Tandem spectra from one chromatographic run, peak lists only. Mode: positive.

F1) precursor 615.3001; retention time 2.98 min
peaks:
  383.1940: 100.0
  286.1396: 91.9
  440.2138: 64.4
  615.2952: 56.6
  287.1429: 56.3
  410.1734: 48.3
  472.7303: 42.6
  384.1941: 36.2
  116.0687: 35.1
  268.1339: 31.6
  173.0933: 31.1
  155.0812: 30.8
  325.1493: 28.1
  458.7317: 25.2
  438.2340: 24.9
  558.2646: 23.9
  473.2358: 23.1
  383.1214: 22.8

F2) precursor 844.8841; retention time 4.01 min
peaks:
  843.3737: 100.0
  843.1255: 43.9
  654.4072: 10.2
  841.9052: 10.0
  839.0698: 9.2
  487.2664: 9.0
  844.8823: 8.7
  694.5681: 8.5
  501.4404: 8.1
  567.8019: 8.1
  799.3367: 8.1
  812.6496: 8.0
  828.4109: 7.7
  833.1264: 7.7
  237.1314: 7.6
  578.0842: 7.6
  106.9524: 7.5
  448.7008: 7.5

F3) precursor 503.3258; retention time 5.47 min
peaks:
  244.1684: 100.0
  260.1647: 74.2
  245.1750: 19.0
  261.1665: 14.9
  159.0709: 7.0
  370.9287: 7.0
  200.0480: 6.9
  140.0649: 6.8
  105.0735: 6.7
  169.0957: 6.5
  261.1997: 6.4
  305.0876: 6.3
  259.9273: 6.0
  110.0919: 5.6
  92.0472: 5.3
  176.0892: 5.3
  244.2927: 5.3
  370.8789: 5.3

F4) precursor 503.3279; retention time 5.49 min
peaks:
  244.1690: 100.0
  260.1650: 70.1
  245.1745: 25.8
  260.2093: 12.4
  261.1691: 9.3
  243.9820: 8.3
  265.0512: 7.5
  187.1086: 6.8
  213.1294: 6.7
  246.7658: 6.4
  84.0779: 6.2
  367.1022: 6.2
  402.7950: 6.2
  262.1615: 5.9
  415.2699: 5.9
  164.1027: 5.7
  186.0930: 5.6
  330.0318: 5.6

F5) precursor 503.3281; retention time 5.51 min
peaks:
  244.1695: 100.0
  260.1646: 95.8
  245.1716: 33.5
  261.1660: 21.1
  243.0016: 8.4
  184.0996: 8.1
  346.9896: 7.6
  163.0551: 7.3
  230.0705: 6.9
  287.8992: 6.9
  340.1913: 6.7
  184.1320: 6.6
  159.0689: 6.4
  243.9881: 6.4
  356.8905: 6.4
  162.0514: 6.2
  272.9999: 6.2
  134.0169: 5.7

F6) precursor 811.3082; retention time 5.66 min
peaks:
  425.1362: 100.0
  426.1407: 51.3
  427.1417: 19.6
  184.0740: 12.9
  286.1445: 9.1
  418.9925: 9.1
  420.2793: 8.8
  705.0795: 8.7
  494.0469: 8.3
  394.9538: 8.1
  409.1643: 8.1
  155.0903: 8.0
  495.1566: 8.0
  259.2128: 7.9
  389.0698: 7.7
  311.2182: 7.6
  559.0298: 7.6
  176.0559: 7.3

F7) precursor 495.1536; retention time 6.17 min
peaks:
  437.1946: 100.0
  184.0715: 46.1
  438.1958: 29.6
  252.0241: 13.2
  332.3689: 13.2
  184.1348: 13.0
  293.0729: 13.0
  399.2403: 12.6
  263.0936: 12.1
  119.0872: 11.5
  142.9997: 11.5
  293.0219: 11.5
  139.0691: 11.3
  246.2415: 11.3
  220.9307: 11.2
  225.0479: 11.2
  366.0899: 10.8
  220.0039: 10.6

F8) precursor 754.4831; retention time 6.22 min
peaks:
  437.1938: 100.0
  438.1981: 53.0
  439.1948: 11.5
  184.0727: 10.8
  120.0849: 9.9
  163.0373: 8.7
  435.3892: 7.6
  437.3151: 7.6
  183.9674: 7.2
  337.2390: 7.1
  200.0308: 6.8
  530.1320: 6.7
  528.0834: 6.5
  580.1358: 6.5
  581.0172: 6.5
  622.2907: 6.4
  564.5046: 6.3
  656.0400: 6.3

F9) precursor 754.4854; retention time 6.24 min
peaks:
  437.1934: 100.0
  438.1971: 29.8
  200.0674: 12.4
  330.8447: 12.0
  176.0679: 9.6
  283.7752: 8.9
  453.1708: 8.9
  715.3730: 8.8
  381.0424: 8.6
  569.1618: 8.6
  138.9096: 8.5
  737.0790: 8.5
  184.0758: 8.3
  285.2039: 8.0
  173.1496: 7.8
  529.0388: 7.8
  539.8797: 7.8
  300.0596: 7.7

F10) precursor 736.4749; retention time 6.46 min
peaks:
  437.1935: 100.0
  184.0714: 34.6
  438.1990: 17.4
  439.2011: 17.1
  549.4863: 12.2
  158.9789: 11.7
  164.0097: 10.3
  435.1585: 10.3
  325.1638: 9.8
  301.2317: 9.3
  603.5220: 9.3
  328.1746: 9.2
  678.8574: 9.2
  160.8618: 9.0
  175.1171: 9.0
  348.9106: 9.0
  371.1736: 9.0
  621.1464: 9.0

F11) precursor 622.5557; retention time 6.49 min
peaks:
  322.2712: 100.0
  323.2756: 27.6
  324.2759: 15.5
  322.1308: 8.9
  214.0007: 8.6
  477.9729: 8.5
  437.1787: 8.3
  257.0410: 8.1
  335.2231: 8.0
  220.9363: 7.9
  397.2682: 7.9
  320.2604: 7.7
  165.9104: 7.0
  380.9762: 6.6
  388.8972: 6.6
  619.0468: 6.5
  324.1748: 6.2
  370.9702: 6.2

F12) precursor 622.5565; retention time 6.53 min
peaks:
  322.2751: 100.0
  323.2721: 16.5
  327.3398: 12.5
  87.0587: 11.7
  288.1830: 11.2
  313.9741: 11.2
  143.0425: 11.0
  179.1385: 10.8
  227.1433: 10.6
  338.9316: 10.6
  523.3259: 10.6
  264.2739: 10.3
  216.0766: 10.1
  541.0310: 10.1
  81.0703: 9.9
  103.0396: 9.5
  325.2643: 9.5
  220.0541: 9.2

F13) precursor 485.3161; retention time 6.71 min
peaks:
  485.3134: 100.0
  365.1583: 14.6
  301.0900: 13.3
  134.0583: 12.2
  383.1586: 12.2
  422.1724: 12.0
  245.1725: 11.4
  359.2150: 11.4
  357.1534: 10.9
  244.1650: 10.7
  313.2663: 10.3
  266.9638: 9.9
  460.2013: 9.9
  184.0861: 9.6
  402.1607: 9.6
  467.3461: 9.6
  327.0122: 9.4
  379.1007: 9.4

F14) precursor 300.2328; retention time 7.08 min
peaks:
  300.2334: 100.0
  159.0694: 27.5
  172.0768: 26.3
  186.0972: 24.4
  160.0735: 21.4
  173.0762: 20.6
  184.0713: 14.1
  154.0843: 13.9
  136.9275: 12.9
  162.0484: 11.9
  214.1199: 11.7
  298.2146: 11.7
  228.1403: 11.3
  177.0372: 10.9
  127.0741: 10.7
  132.0793: 10.1
  282.2738: 9.5
  185.0772: 8.9

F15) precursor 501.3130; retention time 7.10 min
peaks:
  483.3022: 100.0
  484.3048: 57.0
  242.1504: 19.4
  313.1080: 16.7
  111.9855: 15.3
  385.1947: 15.1
  333.3480: 14.5
  177.0717: 14.1
  341.1252: 12.6
  367.3918: 12.6
  242.9460: 12.2
  184.0760: 12.0
  57.0251: 11.8
  135.1123: 11.8
  144.9795: 11.0
  173.0189: 11.0
  231.1060: 11.0
  181.1073: 10.8

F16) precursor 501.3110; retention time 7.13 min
peaks:
  483.2996: 100.0
  484.3021: 52.0
  301.0974: 23.3
  385.1882: 23.1
  313.1046: 21.9
  483.3879: 14.3
  239.0208: 14.1
  343.2267: 13.1
  141.1019: 13.0
  463.2899: 12.6
  319.1979: 12.2
  499.3856: 12.2
  209.1289: 11.3
  362.2432: 11.3
  164.9313: 11.1
  220.9750: 11.1
  324.2718: 11.1
  239.0945: 10.9

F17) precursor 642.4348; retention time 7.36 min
peaks:
  364.2828: 100.0
  301.1425: 65.6
  365.2877: 38.7
  302.1407: 18.0
  639.3998: 11.7
  526.2886: 9.9
  346.2716: 8.9
  289.1823: 8.2
  305.1150: 7.8
  146.9825: 7.7
  184.0730: 7.0
  279.1665: 7.0
  481.3864: 6.7
  265.2614: 6.5
  124.1178: 6.3
  505.1549: 6.3
  323.0985: 6.2
  158.0953: 6.1

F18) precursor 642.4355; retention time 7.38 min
peaks:
  364.2828: 100.0
  365.2835: 47.9
  301.1399: 44.0
  302.1425: 22.9
  184.0727: 18.8
  177.1143: 13.8
  133.0863: 11.3
  273.8645: 10.2
  527.2984: 9.4
  185.9845: 7.6
  252.2639: 6.8
  267.2369: 6.8
  366.2828: 6.8
  181.9858: 6.7
  287.2319: 6.7
  341.1344: 6.6
  401.1928: 6.6
  526.2848: 6.6

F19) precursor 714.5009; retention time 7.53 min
peaks:
  577.5197: 100.0
  575.4990: 41.9
  576.5059: 21.6
  578.5234: 18.4
  109.1067: 13.8
  265.2505: 11.5
  164.0048: 11.3
  354.2252: 9.8
  83.0819: 8.1
  221.2201: 8.1
  313.2755: 7.9
  98.9838: 7.6
  120.9671: 7.6
  176.0678: 7.6
  365.1620: 7.2
  619.5762: 7.2
  95.0829: 7.0
  217.1997: 7.0

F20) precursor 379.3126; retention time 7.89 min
peaks:
  379.3101: 100.0
  182.0853: 24.8
  133.1025: 6.8
  265.1837: 6.6
  363.2577: 6.4
  196.1114: 6.1
  205.0154: 6.1
  147.1031: 5.6
  337.2097: 5.6
  281.1929: 5.5
  133.9387: 5.4
  97.0747: 5.1
  252.9083: 5.1
  169.0749: 5.0
  280.1871: 5.0
  195.0716: 4.8
  335.0813: 4.6
  377.4305: 4.5

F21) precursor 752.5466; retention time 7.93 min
peaks:
  184.0721: 100.0
  194.1140: 29.2
  204.0887: 20.1
  361.2679: 19.9
  563.5010: 18.5
  636.1485: 14.6
  86.0931: 14.4
  233.2537: 14.4
  279.2000: 13.6
  564.5060: 13.2
  325.2786: 12.6
  624.8480: 12.4
  106.0519: 12.0
  313.2700: 12.0
  587.5335: 11.6
  591.5250: 11.6
  565.5118: 11.4
  273.2236: 11.0

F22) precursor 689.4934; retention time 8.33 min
peaks:
  551.5041: 100.0
  549.4894: 18.7
  552.5109: 17.8
  550.4915: 9.8
  547.4727: 7.5
  184.0736: 6.5
  239.2349: 6.3
  313.2722: 5.6
  551.5825: 5.2
  98.1076: 4.9
  122.0645: 4.5
  548.4938: 4.4
  635.4960: 4.4
  237.2298: 4.2
  554.5408: 4.1

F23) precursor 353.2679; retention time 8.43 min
peaks:
  239.0809: 100.0
  184.0724: 34.6
  238.0772: 26.3
  264.2663: 24.2
  124.9962: 21.3
  251.0860: 18.6
  252.0900: 17.7
  240.0859: 16.3
  224.0763: 13.7
  166.0617: 13.6
  146.0923: 11.1
  265.2694: 10.2
  278.1147: 10.2
  172.0840: 9.3
  232.1044: 9.0
  265.1002: 9.0
  214.0794: 8.9
  272.1631: 8.6

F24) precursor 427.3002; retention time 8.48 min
peaks:
  159.0200: 100.0
  120.0840: 28.5
  427.3003: 21.7
  125.0008: 20.9
  268.3004: 15.3
  94.0780: 12.8
  151.0104: 12.8
  280.3002: 12.4
  95.0833: 12.2
  114.0904: 11.8
  149.0819: 11.0
  166.0769: 10.9
  364.3041: 10.9
  79.0443: 10.7
  160.0197: 10.7
  111.0470: 9.9
  324.2733: 9.9
  342.2917: 9.9

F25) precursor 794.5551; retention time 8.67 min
peaks:
  184.0732: 100.0
  651.5309: 25.0
  739.4728: 18.1
  652.5439: 17.2
  496.4051: 15.5
  97.1041: 14.6
  613.4768: 14.4
  660.3243: 13.2
  170.0871: 13.0
  164.0262: 12.7
  655.6434: 12.3
  183.1569: 12.0
  196.1365: 12.0
  636.4372: 11.8
  737.4639: 11.8
  377.1990: 11.7
  605.5222: 11.5
  59.0208: 11.1

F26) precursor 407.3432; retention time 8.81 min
peaks:
  407.3425: 100.0
  184.0724: 20.4
  120.0806: 9.8
  175.1457: 9.0
  123.0791: 8.3
  124.9986: 8.3
  177.1643: 8.2
  265.2779: 8.2
  136.9299: 8.0
  343.1567: 8.0
  109.0991: 7.9
  182.0855: 7.5
  229.0195: 7.3
  264.3073: 7.3
  309.9921: 7.3
  176.1365: 7.2
  366.3141: 6.9
  107.0778: 6.8

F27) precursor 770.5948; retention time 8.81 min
peaks:
  184.0737: 100.0
  397.1631: 64.2
  770.6040: 52.7
  627.5249: 29.4
  768.5865: 27.5
  313.2701: 23.3
  626.5267: 18.8
  398.1621: 16.7
  767.5318: 12.7
  755.6300: 12.5
  300.2939: 12.0
  629.5541: 11.8
  339.2884: 11.5
  698.4710: 11.5
  749.5278: 11.5
  766.5612: 11.3
  385.2915: 11.0
  725.5750: 10.8

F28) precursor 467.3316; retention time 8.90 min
peaks:
  199.0505: 100.0
  200.0583: 19.4
  184.0700: 17.2
  141.0640: 17.0
  201.0471: 14.1
  125.0720: 13.1
  418.3418: 13.1
  86.0930: 12.8
  198.9443: 12.4
  137.0707: 11.1
  176.0916: 10.9
  464.3342: 10.9
  217.1881: 10.6
  280.8463: 10.6
  95.0852: 10.4
  171.0554: 10.4
  453.3438: 10.4
  163.0348: 10.2

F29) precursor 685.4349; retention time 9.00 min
peaks:
  184.0714: 100.0
  547.4805: 15.5
  121.0977: 14.7
  665.4563: 14.5
  459.2756: 14.3
  125.0038: 14.1
  177.0687: 13.5
  339.1064: 13.0
  683.4184: 13.0
  282.2801: 12.7
  254.9700: 12.4
  386.1302: 12.4
  133.0885: 12.2
  453.2882: 12.0
  530.4929: 11.8
  183.1780: 11.6
  343.2207: 11.2
  609.3802: 11.0

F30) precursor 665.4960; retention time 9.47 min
peaks:
  665.4957: 100.0
  184.0686: 19.1
  265.2754: 17.3
  266.2758: 16.2
  143.0709: 15.0
  313.2762: 13.3
  184.1078: 13.2
  94.0742: 13.0
  264.2668: 13.0
  137.1301: 12.6
  373.9552: 12.2
  93.0723: 11.7
  283.2534: 11.2
  663.4742: 11.0
  117.0911: 10.6
  352.2640: 10.6
  551.3204: 10.6
  415.3264: 10.4

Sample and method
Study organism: Homo sapiens
Mass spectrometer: maXis
Study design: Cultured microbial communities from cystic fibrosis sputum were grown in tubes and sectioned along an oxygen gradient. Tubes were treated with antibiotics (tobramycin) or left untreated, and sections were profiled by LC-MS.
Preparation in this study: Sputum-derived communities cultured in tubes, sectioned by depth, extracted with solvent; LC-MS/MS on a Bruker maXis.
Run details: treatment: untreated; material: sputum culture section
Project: 3D WinCF Tubes
